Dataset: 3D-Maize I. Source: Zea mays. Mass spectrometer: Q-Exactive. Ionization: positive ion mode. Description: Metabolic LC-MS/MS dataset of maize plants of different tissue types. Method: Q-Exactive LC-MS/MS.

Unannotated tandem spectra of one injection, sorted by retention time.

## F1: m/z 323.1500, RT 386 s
(81.0712 2%)|(83.0868 3%)|(87.0452 2%)|(90.9778 2%)|(95.0867 4%)|(97.1030 2%)|(109.1023 3%)|(121.1021 3%)|(123.1181 3%)|(217.1096 3%)|(251.1295 12%)|(287.2433 2%)|(323.1465 100%)

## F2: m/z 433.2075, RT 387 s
(81.0711 2%)|(83.0506 9%)|(83.0866 2%)|(87.0456 7%)|(98.9857 11%)|(101.0612 7%)|(111.0457 15%)|(113.0609 2%)|(127.0771 7%)|(129.0560 2%)|(149.0248 3%)|(155.0703 100%)|(156.0735 11%)|(162.9997 2%)|(173.0833 23%)|(217.1074 14%)|(389.1889 6%)|(433.2076 41%)

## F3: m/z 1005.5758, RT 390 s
(85.0296 2%)|(97.0297 2%)|(405.1412 3%)|(421.1367 3%)|(471.7940 2%)|(497.3143 3%)|(514.5719 2%)|(519.3174 2%)|(624.5952 2%)|(659.3737 10%)|(660.3779 4%)|(681.3567 12%)|(682.3629 10%)|(750.6333 2%)|(792.9174 3%)|(931.4048 2%)|(937.5851 100%)|(938.5875 65%)|(939.6124 10%)

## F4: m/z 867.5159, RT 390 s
(87.0454 5%)|(89.0616 3%)|(97.0293 3%)|(105.0710 3%)|(172.0978 5%)|(256.0334 3%)|(380.2718 4%)|(519.2925 21%)|(520.3079 12%)|(521.3184 13%)|(584.2324 4%)|(597.0668 3%)|(707.0059 3%)|(799.5324 100%)|(800.5375 63%)|(801.5553 4%)

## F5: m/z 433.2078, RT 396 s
(81.0711 2%)|(83.0506 6%)|(101.0606 2%)|(109.1023 2%)|(111.0457 16%)|(127.0771 6%)|(129.0556 3%)|(149.0249 2%)|(155.0703 100%)|(156.0756 9%)|(162.9999 9%)|(173.0808 22%)|(217.1069 18%)|(389.1785 11%)|(433.2063 36%)

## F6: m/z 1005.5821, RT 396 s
(130.1069 4%)|(176.9204 4%)|(230.0583 4%)|(248.2443 5%)|(355.3792 4%)|(370.0976 4%)|(413.0502 4%)|(421.1415 5%)|(497.3149 6%)|(659.3642 11%)|(681.3589 17%)|(682.3505 5%)|(833.6764 5%)|(937.5858 100%)|(938.5897 56%)|(939.6094 7%)|(955.4232 5%)

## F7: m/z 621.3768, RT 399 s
(78.9302 4%)|(313.1804 100%)|(314.1572 4%)|(314.1894 22%)|(463.1523 4%)|(553.3916 83%)|(554.3918 33%)|(555.4075 6%)|(561.2475 5%)

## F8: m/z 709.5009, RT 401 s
(81.0715 3%)|(83.0239 3%)|(90.9780 13%)|(133.9609 3%)|(384.0042 3%)|(518.3029 3%)|(641.5112 100%)|(642.5128 50%)|(643.5274 7%)

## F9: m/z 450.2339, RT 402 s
(83.0503 5%)|(83.0866 2%)|(109.1023 3%)|(111.0456 10%)|(127.0768 5%)|(129.0561 6%)|(155.0724 100%)|(156.0758 9%)|(173.0809 20%)|(199.0999 2%)|(217.1075 19%)|(315.1951 6%)|(389.1818 12%)|(433.1513 3%)|(433.2069 79%)|(434.2105 21%)

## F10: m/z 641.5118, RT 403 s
(81.0709 4%)|(90.9781 4%)|(91.9199 4%)|(112.0883 5%)|(211.0628 6%)|(267.7831 4%)|(545.2198 4%)|(559.2332 6%)|(633.1274 5%)|(641.5082 100%)

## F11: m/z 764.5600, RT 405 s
(81.0712 1%)|(91.8752 1%)|(93.0713 1%)|(95.0864 1%)|(96.9226 1%)|(109.1017 1%)|(195.0028 30%)|(215.9664 1%)|(236.1527 3%)|(263.2287 1%)|(474.2345 1%)|(482.3169 3%)|(483.3223 1%)|(484.3018 1%)|(575.5031 5%)|(576.5114 1%)|(593.4535 5%)|(594.4666 1%)|(675.5521 1%)|(764.5632 100%)

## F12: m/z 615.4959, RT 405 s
(81.0708 3%)|(95.0869 6%)|(97.1030 3%)|(127.0287 3%)|(197.9037 3%)|(295.1721 3%)|(343.2263 4%)|(378.4328 4%)|(382.6695 3%)|(425.7154 4%)|(599.5170 4%)|(615.4935 100%)
